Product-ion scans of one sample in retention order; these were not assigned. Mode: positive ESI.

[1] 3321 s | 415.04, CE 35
321.02:11,326.28:9,
327.00:100,373.78:11,
379.04:12,386.30:11,
387.28:10,394.95:12,
396.29:44,397.08:80

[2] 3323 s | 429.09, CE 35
335.10:12,340.96:100,
384.81:10,385.46:10,
387.94:11,393.03:17,
409.08:10,410.28:44,
411.06:95,412.05:12

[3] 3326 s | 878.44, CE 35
761.42:11,763.83:21,
765.57:32,819.07:10,
833.88:12,842.05:18,
843.42:13,850.54:38,
860.27:100,861.56:49

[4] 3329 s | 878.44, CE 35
764.32:19,765.46:51,
832.17:15,834.01:18,
841.98:32,850.51:55,
858.10:20,859.80:76,
860.50:100,861.43:83

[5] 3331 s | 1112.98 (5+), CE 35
951.26:61,958.85:74,
1045.79:55,1053.33:78,
1092.25:55,1171.88:49,
1201.27:56,1225.11:100,
1253.21:89,1292.20:72

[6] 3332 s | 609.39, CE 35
495.03:18,514.76:20,
548.88:12,549.88:17,
565.18:24,572.96:43,
589.11:25,590.44:26,
591.13:100,591.96:18

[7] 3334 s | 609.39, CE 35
494.96:23,515.04:22,
515.88:9,549.78:13,
563.08:11,565.24:10,
573.21:20,588.97:15,
590.44:13,591.23:100

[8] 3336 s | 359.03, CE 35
302.15:4,313.17:4,
315.09:7,318.10:8,
327.08:4,331.13:4,
339.02:6,340.86:100,
341.74:5,342.66:4

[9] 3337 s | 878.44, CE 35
763.56:17,764.18:34,
765.35:50,841.96:29,
843.35:19,850.48:47,
858.09:38,859.86:97,
860.67:100,861.61:83

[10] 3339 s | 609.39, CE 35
495.01:39,514.96:22,
562.97:20,565.11:16,
572.48:11,573.14:23,
589.35:13,590.53:37,
591.14:100,592.19:22

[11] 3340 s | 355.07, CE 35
267.01:100,284.87:15,
314.12:4,319.18:3,
334.96:4,336.25:6,
337.02:26,338.05:4,
339.10:3,354.74:4

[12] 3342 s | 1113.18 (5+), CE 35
959.07:40,998.74:36,
1053.27:46,1093.21:37,
1094.66:62,1171.53:47,
1196.54:36,1220.72:52,
1225.09:100,1282.09:49

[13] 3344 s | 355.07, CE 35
267.03:100,284.90:10,
311.17:4,313.96:4,
335.04:4,336.37:14,
337.10:25,339.11:4

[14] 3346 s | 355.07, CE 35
266.99:100,284.98:17,
314.00:4,327.06:4,
335.15:3,336.37:9,
337.07:34,338.07:4,
339.24:5,354.83:3

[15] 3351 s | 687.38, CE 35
372.20:11,389.17:100,
573.04:18,627.99:16,
640.68:12,651.10:21,
667.03:16,668.50:24,
669.20:59,670.24:14

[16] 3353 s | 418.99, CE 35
324.98:14,373.09:8,
374.05:11,375.18:10,
377.12:9,378.04:8,
391.17:11,399.04:14,
400.19:47,401.05:100

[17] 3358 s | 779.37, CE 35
551.17:22,643.01:16,
664.34:28,665.13:26,
719.92:14,743.08:31,
744.32:13,751.46:14,
761.09:100,762.39:55

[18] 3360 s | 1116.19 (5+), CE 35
1075.73:19,1096.68:27,
1097.71:26,1099.53:75,
1103.29:100,1200.18:18,
1209.77:21,1228.94:23,
1343.29:18,1344.09:23

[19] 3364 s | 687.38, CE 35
299.29:12,371.15:9,
372.17:7,389.17:100,
573.19:8,628.06:9,
640.99:7,651.06:10,
666.97:8,669.11:46

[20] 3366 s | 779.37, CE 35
480.28:15,664.61:54,
666.43:14,732.98:16,
743.05:35,744.37:17,
758.89:19,760.91:100,
761.82:54,762.63:36

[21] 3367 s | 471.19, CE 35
227.02:21,283.16:27,
301.12:21,356.97:15,
376.93:16,415.24:18,
427.18:13,435.05:15,
452.35:27,453.05:100

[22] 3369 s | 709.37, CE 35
283.15:27,393.15:37,
411.14:49,581.33:28,
594.93:26,649.97:11,
673.11:27,688.96:16,
690.89:100,691.80:27

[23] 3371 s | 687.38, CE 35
299.37:10,372.13:6,
389.20:100,572.91:8,
640.97:6,643.16:5,
650.97:7,667.19:6,
669.00:21,669.81:12

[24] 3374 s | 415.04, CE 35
320.73:9,327.08:100,
344.86:8,371.02:7,
379.20:11,386.16:10,
395.03:7,396.28:38,
397.07:62,414.94:7

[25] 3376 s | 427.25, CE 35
313.14:6,332.94:17,
367.15:6,383.15:14,
386.11:7,391.00:14,
398.88:5,407.00:16,
408.96:100,410.02:13

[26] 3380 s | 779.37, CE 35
664.45:41,665.23:41,
732.85:32,742.60:34,
743.29:35,759.06:34,
760.27:44,760.90:100,
761.55:100,762.43:55

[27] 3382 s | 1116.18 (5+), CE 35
1056.89:18,1079.61:21,
1095.15:31,1097.69:31,
1098.72:19,1099.93:50,
1103.26:100,1229.43:18,
1257.15:25,1334.88:25

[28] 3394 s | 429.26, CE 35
335.05:17,341.03:100,
358.31:9,385.12:11,
388.10:7,393.09:9,
409.21:7,410.46:31,
411.23:64,412.07:11

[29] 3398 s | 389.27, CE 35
253.10:3,271.23:15,
317.24:9,335.18:34,
353.22:100,371.19:98

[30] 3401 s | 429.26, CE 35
335.17:8,340.98:100,
358.76:8,392.47:9,
393.21:7,408.86:10,
410.31:41,411.17:77,
412.09:13,429.01:7

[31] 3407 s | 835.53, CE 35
429.25:100,699.04:17,
721.27:29,789.07:13,
797.17:11,799.02:44,
814.91:21,816.28:21,
817.24:84,818.25:11

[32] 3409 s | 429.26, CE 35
334.89:14,341.07:100,
358.50:14,374.89:8,
384.89:13,392.96:12,
409.12:9,410.40:34,
411.12:76,412.08:22

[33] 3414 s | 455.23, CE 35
211.16:19,267.15:16,
361.16:13,399.04:13,
408.89:8,411.23:10,
419.03:20,436.56:20,
437.23:100,454.88:12

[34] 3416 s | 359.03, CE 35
269.09:7,270.00:7,
315.05:8,317.95:9,
322.94:5,338.98:11,
340.27:15,340.96:100,
341.96:5,359.12:5

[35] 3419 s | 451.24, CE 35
356.95:11,395.16:9,
407.01:10,409.16:4,
409.89:4,413.08:3,
414.88:8,430.78:9,
432.48:13,433.21:100

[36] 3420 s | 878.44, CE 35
763.98:46,765.48:36,
818.91:20,831.93:22,
841.94:37,850.51:42,
858.30:21,859.58:100,
860.43:97,861.44:92

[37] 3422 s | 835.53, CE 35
429.36:63,699.01:17,
720.85:32,721.71:19,
775.56:19,788.89:14,
799.03:19,816.00:17,
816.64:18,817.31:100

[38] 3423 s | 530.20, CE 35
445.10:18,467.29:14,
483.53:9,484.56:7,
493.29:8,494.11:14,
510.00:10,511.26:53,
512.17:100,513.13:9

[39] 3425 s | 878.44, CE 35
741.84:20,765.48:47,
818.77:23,842.23:39,
843.56:23,850.52:29,
858.36:19,859.49:44,
860.24:100,861.57:53

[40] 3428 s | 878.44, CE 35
741.73:22,763.86:51,
765.29:64,831.90:19,
833.53:29,841.93:49,
850.72:40,859.70:68,
860.50:100,861.49:91

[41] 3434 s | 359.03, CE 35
270.19:4,315.11:8,
317.71:9,327.12:4,
331.16:6,339.13:6,
340.33:20,341.02:100,
342.22:9,358.88:5

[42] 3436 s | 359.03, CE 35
265.14:6,270.00:9,
315.13:15,317.74:7,
323.20:8,339.11:10,
340.39:28,341.05:100,
342.11:9,358.96:10

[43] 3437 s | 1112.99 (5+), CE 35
932.67:46,1053.28:58,
1090.40:58,1092.97:45,
1094.70:52,1196.37:55,
1224.83:100,1225.50:44,
1251.96:59,1252.96:54

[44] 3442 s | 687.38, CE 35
389.15:30,551.11:12,
573.08:14,591.25:16,
643.40:11,649.00:11,
651.01:21,667.22:25,
669.11:100,670.24:12

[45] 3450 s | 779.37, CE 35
551.20:13,643.14:15,
664.38:18,665.00:18,
666.30:14,719.31:16,
743.09:25,759.08:18,
761.09:100,762.36:39

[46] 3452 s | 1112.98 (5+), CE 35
779.64:48,836.84:51,
1049.75:64,1053.17:100,
1094.30:83,1171.13:44,
1171.86:72,1202.05:65,
1253.15:56,1437.67:48

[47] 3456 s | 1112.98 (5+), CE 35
1045.45:88,1092.56:82,
1094.19:91,1143.29:87,
1196.29:82,1220.61:99,
1225.01:100,1253.03:98,
1437.82:93,1438.81:96

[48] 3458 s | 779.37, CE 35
480.31:24,664.35:33,
665.12:20,666.45:28,
742.63:25,743.40:32,
751.65:18,760.57:22,
761.27:100,762.31:56

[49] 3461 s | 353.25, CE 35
239.00:5,243.28:8,
245.22:4,253.25:11,
271.21:31,285.31:6,
307.19:10,317.24:29,
325.04:6,335.23:100

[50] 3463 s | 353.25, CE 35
225.26:5,239.25:6,
243.16:8,253.20:12,
271.18:32,285.11:7,
307.29:12,317.26:31,
334.58:8,335.23:100

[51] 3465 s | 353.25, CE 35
235.09:4,243.16:12,
252.50:4,253.17:12,
271.09:34,285.23:6,
297.23:6,307.24:10,
317.20:27,335.14:100

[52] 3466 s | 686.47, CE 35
650.48:3,668.46:100

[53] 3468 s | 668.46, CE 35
229.18:7,368.21:49,
396.30:18,414.38:7,
467.37:38,485.43:52,
493.39:14,631.95:9,
649.91:21,650.51:100

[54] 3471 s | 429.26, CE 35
341.07:100,358.56:13,
369.16:8,385.10:12,
391.11:8,393.14:13,
401.14:7,409.02:9,
410.43:39,411.28:96

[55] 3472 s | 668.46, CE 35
350.29:6,368.31:39,
396.40:12,414.23:9,
467.30:27,485.38:47,
493.33:15,632.09:9,
649.65:12,650.45:100

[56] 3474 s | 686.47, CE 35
511.15:4,640.19:3,
642.54:4,649.77:5,
650.40:4,667.85:20,
668.47:100,669.38:6

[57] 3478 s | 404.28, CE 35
186.14:16,229.09:100,
247.15:92,360.36:16,
368.22:44,385.29:37,
386.24:91,387.23:34,
388.00:42,389.10:23

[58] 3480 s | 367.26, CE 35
142.02:41,226.18:9,
309.26:100,321.18:3,
323.29:67,349.24:88

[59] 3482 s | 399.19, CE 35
353.27:6,354.33:12,
355.22:100,363.26:3,
371.28:4,379.60:5,
380.46:21,381.24:29,
382.17:5,383.14:4

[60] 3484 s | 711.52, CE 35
399.30:12,526.44:6,
665.09:9,667.27:19,
668.40:8,675.42:28,
691.15:8,692.48:6,
693.34:100,694.46:19

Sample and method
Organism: Homo sapiens
Instrument: Thermo LTQ XL
This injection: method: gel loaded with 175ug_Peptide; treatment: exercise on treadmill; fraction: gel slice 13; material: sweat; chromatography: Reversed phase; Easy-Spray PepMap 50µm x 150µm, 100Å, 2µm
Title: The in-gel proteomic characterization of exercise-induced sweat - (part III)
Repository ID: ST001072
